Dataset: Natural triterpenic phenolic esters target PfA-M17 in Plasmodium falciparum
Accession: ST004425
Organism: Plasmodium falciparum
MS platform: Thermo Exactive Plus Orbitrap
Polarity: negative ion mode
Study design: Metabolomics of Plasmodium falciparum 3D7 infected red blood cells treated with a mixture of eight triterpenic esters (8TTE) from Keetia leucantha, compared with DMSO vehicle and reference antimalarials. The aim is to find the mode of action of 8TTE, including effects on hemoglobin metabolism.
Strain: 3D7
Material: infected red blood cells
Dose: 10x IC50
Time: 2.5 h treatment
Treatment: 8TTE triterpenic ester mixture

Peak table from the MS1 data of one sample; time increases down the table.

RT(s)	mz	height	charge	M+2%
1075	509.430	5.0e5	-	-
1075	517.419	4.3e6	1	6
1075	514.409	2.1e6	1	-
1075	585.518	1.7e6	1	-
1075	260.149	1.7e6	1	-
1075	289.164	1.3e6	1	-
1075	526.456	8.3e5	1	-
1075	599.461	8.1e5	1	-
1075	510.425	3.9e5	1	-
1075	300.271	3.8e5	-	-
1076	511.409	2.1e6	1	-
1076	531.435	1.8e6	1	-
1076	584.534	1.7e6	1	-
1076	390.282	1.5e6	1	-
1076	344.206	9.3e5	1	-
1076	568.503	9.1e5	1	-
1076	591.505	8.8e5	1	-
1076	389.286	7.6e5	1	37
1076	304.175	7.5e5	-	-
1076	555.435	7.4e5	1	-
1076	583.466	7.3e5	1	-
1076	326.232	7.1e5	-	-
1076	460.362	6.6e5	1	-
1076	458.346	6.4e5	1	-
1076	499.409	6.3e5	1	-
1076	320.234	5.5e5	-	-
1076	482.203	4.7e5	-	-
1076	302.159	4.4e5	-	-
1076	545.451	4.3e5	1	-
1076	285.268	4.2e5	-	-
1076	582.482	4.2e5	1	-
1076	421.341	3.9e5	-	-
1076	496.398	3.8e5	-	-
1076	443.383	3.1e6	1	4
1076	527.404	3.1e6	1	6
1076	514.456	1.8e6	1	-
1076	366.260	1.3e6	1	-
1076	344.279	9.6e5	-	-
1076	528.435	8.1e5	1	-
1076	383.290	6.6e5	1	-
1076	285.252	5.9e5	-	-
1076	543.399	5.8e5	1	-
1076	380.245	5.0e5	-	-
1076	457.362	3.8e5	-	-
1077	289.211	1.9e6	1	-
1078	428.311	3.6e6	1	-
1078	542.451	2.6e6	1	-
1078	543.435	1.9e6	1	-
1078	351.263	1.6e6	1	-
1078	653.555	1.0e6	1	-
1078	499.446	5.8e5	1	-
1078	487.300	5.7e5	1	-
1078	252.196	4.6e5	-	-
1078	458.274	4.4e5	-	-
1078	499.336	4.1e5	-	-
1078	527.440	4.2e6	1	-
1078	497.430	3.4e6	1	5
1078	541.383	1.3e6	1	-
1078	597.409	7.2e5	1	-
1078	458.310	4.1e5	-	-
1079	317.206	3.7e6	1	-
1079	284.251	2.8e6	-	-
1079	485.357	1.0e6	1	-
1079	522.352	9.1e5	1	-
1079	515.294	6.2e5	1	-
1079	541.347	2.5e6	1	-
1079	282.170	1.4e6	1	-
1079	508.409	1.3e6	1	-
1079	466.326	1.1e6	1	-
1079	318.190	1.0e6	1	-
1079	500.332	4.8e5	-	-
1080	268.190	4.3e6	1	-
1080	466.290	4.3e6	1	4
1080	553.456	2.8e6	1	6
1080	328.211	2.7e6	1	-
1080	485.285	2.6e6	1	-
1080	511.336	1.9e6	1	-
1080	257.186	1.8e6	1	-
1080	255.122	1.8e6	1	-
1080	284.268	1.2e6	-	-
1080	511.372	6.8e5	1	-
1080	501.316	5.2e5	1	-
1080	471.341	2.6e6	1	-
1080	447.295	4.9e5	-	-
1081	471.305	4.0e6	1	4
1082	316.211	3.8e6	1	-
1082	264.136	7.6e5	1	39
1082	356.242	7.3e5	-	-
1082	489.316	5.4e5	-	-
1082	492.415	4.3e5	1	-
1082	565.455	2.4e6	1	6
1082	452.311	5.7e5	-	-
1083	331.222	4.1e5	-	-
1083	399.321	1.4e6	1	-
1084	542.378	7.2e5	1	-
1084	368.242	4.7e5	-	-
1084	453.368	4.6e5	-	-
1084	301.175	3.9e5	-	-
1084	298.273	3.8e5	-	-
1084	584.498	1.7e6	1	-
